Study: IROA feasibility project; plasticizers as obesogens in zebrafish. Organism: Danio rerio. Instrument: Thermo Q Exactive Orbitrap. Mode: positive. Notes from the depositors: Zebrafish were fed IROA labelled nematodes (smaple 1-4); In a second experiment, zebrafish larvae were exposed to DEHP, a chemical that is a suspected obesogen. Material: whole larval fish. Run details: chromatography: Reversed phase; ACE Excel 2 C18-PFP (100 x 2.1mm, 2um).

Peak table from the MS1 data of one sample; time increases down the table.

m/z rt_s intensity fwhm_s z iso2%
186.076 52 4.1e4 3 - -
271.138 52 1.8e5 4 1 -
245.061 52 6.9e4 2 - -
112.062 52 5.7e4 2 - -
608.090 52 5.3e4 3 - -
79.520 52 9.7e4 1 - -
202.597 52 6.0e4 3 - -
123.594 52 5.6e4 2 - -
139.964 53 1.7e5 311 - -
157.077 53 1.7e5 3 - -
91.024 53 1.0e5 18 - -
252.175 53 8.7e4 3 - -
84.064 53 7.9e4 3 - -
286.131 53 7.8e4 3 - -
235.092 53 2.6e5 2 - -
136.092 53 2.1e5 2 - -
72.055 53 1.5e5 2 - -
106.086 53 1.2e5 2 - -
276.118 53 2.8e5 3 1 -
214.051 53 2.3e5 2 - -
416.196 53 2.0e5 2 1 -
117.102 53 1.8e5 3 - -
288.147 53 1.7e5 3 - -
216.029 53 1.3e5 2 - -
87.079 53 9.4e4 2 - -
240.071 53 6.5e4 3 - -
547.266 53 4.3e4 1 - -
218.113 53 1.2e5 2 - -
187.024 53 1.2e5 2 - -
144.066 53 9.6e4 2 - -
175.107 53 7.7e4 3 - -
187.071 53 7.3e4 2 - -
419.217 53 5.7e4 2 - -
82.022 53 4.7e4 4 - -
100.076 53 4.3e4 2 - -
173.042 54 7.1e4 2 - -
205.081 54 2.0e5 3 - -
183.988 54 8.8e4 323 - -
97.968 54 4.7e4 137 - -
116.107 54 2.6e5 3 - -
